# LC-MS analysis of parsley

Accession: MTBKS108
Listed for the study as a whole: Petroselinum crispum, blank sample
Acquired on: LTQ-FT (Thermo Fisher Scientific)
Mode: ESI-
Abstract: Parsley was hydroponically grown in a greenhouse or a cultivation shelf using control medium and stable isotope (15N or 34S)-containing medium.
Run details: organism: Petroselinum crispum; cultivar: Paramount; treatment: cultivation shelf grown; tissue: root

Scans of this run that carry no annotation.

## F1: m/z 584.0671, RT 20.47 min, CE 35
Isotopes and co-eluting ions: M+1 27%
strong (>30%): 199.870 480.187
medium (5-30%): 394.178 450.200 494.134 495.894 566.087

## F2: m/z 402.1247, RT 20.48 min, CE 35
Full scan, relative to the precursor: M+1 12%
strong (>30%): 355.968 373.993 384.070 384.938
medium (5-30%): 257.879 282.336 293.164 313.102 314.141 366.194

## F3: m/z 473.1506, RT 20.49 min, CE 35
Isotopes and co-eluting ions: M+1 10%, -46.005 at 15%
strong (>30%): 337.073 426.970 453.174 455.245
medium (5-30%): 172.970 268.107 342.064 343.087 383.235 456.293

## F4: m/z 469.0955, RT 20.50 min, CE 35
strong (>30%): 339.276
medium (5-30%): 340.303 385.203 422.988

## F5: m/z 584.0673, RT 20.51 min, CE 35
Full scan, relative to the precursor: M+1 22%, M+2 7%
strong (>30%): 199.835 394.157 480.207
medium (5-30%): 450.276 494.239 496.027 566.057

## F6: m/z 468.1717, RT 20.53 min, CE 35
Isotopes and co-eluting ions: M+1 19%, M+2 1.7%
strong (>30%): 339.246
medium (5-30%): 340.272 384.360 385.083 422.969
weak (<5%): 451.030

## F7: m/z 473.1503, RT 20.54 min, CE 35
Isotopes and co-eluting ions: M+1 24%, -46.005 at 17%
strong (>30%): 427.019 453.161 455.112
medium (5-30%): 190.967 266.939 341.246 342.255 343.888 383.175 425.742

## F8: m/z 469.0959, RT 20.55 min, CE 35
strong (>30%): 339.284
medium (5-30%): 423.041

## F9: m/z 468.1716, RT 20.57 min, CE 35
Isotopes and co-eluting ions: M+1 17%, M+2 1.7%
strong (>30%): 339.212
medium (5-30%): 385.094 423.005
weak (<5%): 340.264

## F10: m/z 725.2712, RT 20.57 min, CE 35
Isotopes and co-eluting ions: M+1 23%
strong (>30%): 383.135 385.210 501.300 705.211 707.415
medium (5-30%): 279.307 388.445 404.958 516.956 525.125

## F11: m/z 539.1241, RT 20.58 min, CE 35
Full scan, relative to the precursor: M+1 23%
strong (>30%): 347.049 455.226 493.131 521.210
medium (5-30%): 172.990 420.076 434.862 441.306 447.196 501.336

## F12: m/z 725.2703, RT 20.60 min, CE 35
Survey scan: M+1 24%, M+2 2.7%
strong (>30%): 383.043 385.239 704.304 705.553
medium (5-30%): 320.969 384.064 443.460 447.106 534.917

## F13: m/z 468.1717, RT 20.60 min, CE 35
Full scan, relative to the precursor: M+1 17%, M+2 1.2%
strong (>30%): 339.193 340.197 341.264
medium (5-30%): 385.164 386.159 424.108 426.027 451.661

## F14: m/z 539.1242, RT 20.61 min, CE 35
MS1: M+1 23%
strong (>30%): 199.030 365.358 493.266
medium (5-30%): 389.140 447.320 453.368 494.989 503.164 521.147 522.548

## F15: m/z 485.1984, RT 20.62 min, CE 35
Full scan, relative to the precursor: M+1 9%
strong (>30%): 144.994
medium (5-30%): 339.257 439.368 467.205
weak (<5%): 395.256

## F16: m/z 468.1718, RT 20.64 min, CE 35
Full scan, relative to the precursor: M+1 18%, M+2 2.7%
strong (>30%): 339.162 341.208
medium (5-30%): 340.219 423.000 451.965
weak (<5%): 385.191

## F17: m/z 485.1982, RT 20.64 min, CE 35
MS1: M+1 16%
strong (>30%): 145.008 467.143
medium (5-30%): 293.010 339.173 341.266 439.170

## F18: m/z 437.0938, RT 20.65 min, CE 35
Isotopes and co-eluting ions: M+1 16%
strong (>30%): 333.008 391.246 392.338 418.834
medium (5-30%): 272.267 331.989 365.232 390.018 393.194 408.979

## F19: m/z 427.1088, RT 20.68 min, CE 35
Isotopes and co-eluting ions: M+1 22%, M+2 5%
strong (>30%): 383.202
medium (5-30%): 339.174 381.239
weak (<5%): 341.282

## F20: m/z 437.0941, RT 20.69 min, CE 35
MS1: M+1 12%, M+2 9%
strong (>30%): 228.907 315.092 333.031 390.815 391.855 419.036
medium (5-30%): 190.901 256.122 361.266 393.033

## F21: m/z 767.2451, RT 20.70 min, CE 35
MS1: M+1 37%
strong (>30%): 426.884 746.981
medium (5-30%): 387.175 604.341

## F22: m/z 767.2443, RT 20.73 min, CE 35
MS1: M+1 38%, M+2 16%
strong (>30%): 427.304 529.221 570.451 597.505 638.458
medium (5-30%): 401.187 586.089 609.486

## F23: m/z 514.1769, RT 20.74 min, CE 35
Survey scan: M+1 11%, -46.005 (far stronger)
strong (>30%): 344.323 352.140 383.362 384.270
medium (5-30%): 180.182 226.183 385.187 470.800 494.310 496.328

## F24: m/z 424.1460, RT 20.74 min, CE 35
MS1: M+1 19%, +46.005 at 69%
strong (>30%): 339.252

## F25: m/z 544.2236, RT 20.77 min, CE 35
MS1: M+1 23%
strong (>30%): 204.150
medium (5-30%): 167.979 200.862 305.165 413.123 414.324 440.273 499.897 524.288 526.332

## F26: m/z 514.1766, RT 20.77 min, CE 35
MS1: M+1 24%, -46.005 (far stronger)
strong (>30%): 323.870 384.402
medium (5-30%): 494.452 497.749

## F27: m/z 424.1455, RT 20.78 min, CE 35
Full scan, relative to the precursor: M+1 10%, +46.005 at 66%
strong (>30%): 339.246

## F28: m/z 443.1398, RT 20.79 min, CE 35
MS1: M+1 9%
strong (>30%): 339.191 397.157 399.172
medium (5-30%): 219.032 310.857 313.000 367.177 373.000 381.319 413.300

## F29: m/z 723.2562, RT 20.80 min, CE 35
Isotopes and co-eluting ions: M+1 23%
strong (>30%): 703.454
medium (5-30%): 383.239

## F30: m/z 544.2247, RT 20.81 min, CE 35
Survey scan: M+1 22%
strong (>30%): 204.007
medium (5-30%): 286.712 322.238 356.362 413.282 509.232 522.538 525.956

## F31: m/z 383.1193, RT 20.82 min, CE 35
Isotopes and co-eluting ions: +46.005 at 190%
strong (>30%): 113.028 175.020 207.156 321.286 323.204 341.297 365.222
medium (5-30%): 157.095 264.966 337.156

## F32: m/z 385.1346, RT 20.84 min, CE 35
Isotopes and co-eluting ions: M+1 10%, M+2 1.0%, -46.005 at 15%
strong (>30%): 339.181

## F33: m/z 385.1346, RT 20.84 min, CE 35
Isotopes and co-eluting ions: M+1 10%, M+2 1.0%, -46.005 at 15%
strong (>30%): 340.120

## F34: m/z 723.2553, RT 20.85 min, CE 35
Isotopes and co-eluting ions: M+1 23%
strong (>30%): 383.169 703.485
weak (<5%): 591.432

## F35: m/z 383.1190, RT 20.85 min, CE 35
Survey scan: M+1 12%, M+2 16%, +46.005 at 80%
strong (>30%): 112.888 174.993 207.129 321.211 323.107 365.239
medium (5-30%): 129.052 157.057 160.952 341.329

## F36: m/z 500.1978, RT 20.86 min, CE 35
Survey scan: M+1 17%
strong (>30%): 160.061
medium (5-30%): 291.360 293.321 369.263 370.965 454.303 455.523 480.286

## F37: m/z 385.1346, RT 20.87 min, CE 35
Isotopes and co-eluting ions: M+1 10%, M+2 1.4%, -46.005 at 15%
strong (>30%): 339.185

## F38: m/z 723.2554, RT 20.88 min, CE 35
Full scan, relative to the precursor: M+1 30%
strong (>30%): 703.401 704.462
medium (5-30%): 383.221 384.287
weak (<5%): 515.054 556.884 706.064

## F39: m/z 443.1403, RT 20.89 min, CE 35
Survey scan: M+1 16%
strong (>30%): 339.220 397.236 425.156
medium (5-30%): 337.775 367.243 399.258 404.843 410.983
weak (<5%): 269.264 383.272

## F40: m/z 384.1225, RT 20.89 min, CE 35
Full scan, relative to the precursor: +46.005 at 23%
strong (>30%): 113.045 174.907 206.998 208.249 323.142 324.179 342.124 366.324
medium (5-30%): 322.356 337.231

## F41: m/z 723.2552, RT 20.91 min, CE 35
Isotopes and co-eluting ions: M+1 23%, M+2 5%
strong (>30%): 703.397 704.339
medium (5-30%): 383.276 384.281 591.581

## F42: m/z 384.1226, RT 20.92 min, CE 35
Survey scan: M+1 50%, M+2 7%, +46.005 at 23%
strong (>30%): 113.045 207.096 208.255 324.349 366.190
medium (5-30%): 114.099 162.048 174.964 246.927 323.672

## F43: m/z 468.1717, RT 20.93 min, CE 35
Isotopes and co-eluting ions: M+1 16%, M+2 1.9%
strong (>30%): 341.227
medium (5-30%): 339.204 340.128
weak (<5%): 384.174

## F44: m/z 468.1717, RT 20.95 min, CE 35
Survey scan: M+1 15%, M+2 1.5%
strong (>30%): 341.195
medium (5-30%): 339.232 340.319
weak (<5%): 385.103

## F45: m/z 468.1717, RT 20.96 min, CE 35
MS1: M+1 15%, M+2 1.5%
strong (>30%): 341.277
medium (5-30%): 339.233 340.255

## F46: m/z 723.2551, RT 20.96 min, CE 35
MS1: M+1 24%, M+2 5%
strong (>30%): 383.179
medium (5-30%): 384.194 704.362

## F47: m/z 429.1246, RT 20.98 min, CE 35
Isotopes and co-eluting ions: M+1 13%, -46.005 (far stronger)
strong (>30%): 296.921 383.132 411.015
medium (5-30%): 224.973 236.982 239.201 340.294 343.396 386.095

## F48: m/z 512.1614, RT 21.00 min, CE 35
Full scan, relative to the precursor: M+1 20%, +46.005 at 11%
strong (>30%): 383.250 492.291
medium (5-30%): 384.152 421.288
weak (<5%): 466.026 468.324

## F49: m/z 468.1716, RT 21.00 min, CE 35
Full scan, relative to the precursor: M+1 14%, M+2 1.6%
strong (>30%): 341.173
medium (5-30%): 339.090 340.166

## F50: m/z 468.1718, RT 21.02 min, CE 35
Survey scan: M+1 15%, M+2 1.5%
strong (>30%): 339.162
medium (5-30%): 337.212 340.235 383.142 425.246
weak (<5%): 423.034

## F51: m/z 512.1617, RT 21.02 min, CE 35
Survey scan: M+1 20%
strong (>30%): 383.216 492.317
medium (5-30%): 401.204 494.284

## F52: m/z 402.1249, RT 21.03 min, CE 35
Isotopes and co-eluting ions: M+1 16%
strong (>30%): 209.010 309.871

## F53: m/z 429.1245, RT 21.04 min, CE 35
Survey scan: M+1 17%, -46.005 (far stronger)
strong (>30%): 252.170
medium (5-30%): 297.135 357.440 383.007

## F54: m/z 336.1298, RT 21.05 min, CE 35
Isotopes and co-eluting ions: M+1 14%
strong (>30%): 196.759 244.173
medium (5-30%): 170.944 238.244

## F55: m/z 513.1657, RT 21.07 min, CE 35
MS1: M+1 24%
strong (>30%): 423.455 493.345
medium (5-30%): 173.190 305.921 327.007 383.126 384.322 495.393

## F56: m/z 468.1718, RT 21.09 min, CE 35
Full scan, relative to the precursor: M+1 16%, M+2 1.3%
strong (>30%): 339.120

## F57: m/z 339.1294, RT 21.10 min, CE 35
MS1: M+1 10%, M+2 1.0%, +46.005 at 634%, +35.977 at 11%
strong (>30%): 207.055
medium (5-30%): 160.963

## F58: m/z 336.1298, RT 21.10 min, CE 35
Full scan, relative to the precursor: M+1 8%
strong (>30%): 128.008
medium (5-30%): 244.173 251.055 290.101

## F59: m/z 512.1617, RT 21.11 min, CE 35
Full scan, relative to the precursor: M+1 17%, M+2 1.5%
strong (>30%): 423.186 493.302
medium (5-30%): 323.367 359.233 384.303 396.214 421.260 451.191 467.445 494.989

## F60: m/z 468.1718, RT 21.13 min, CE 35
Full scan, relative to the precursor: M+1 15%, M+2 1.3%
strong (>30%): 339.158
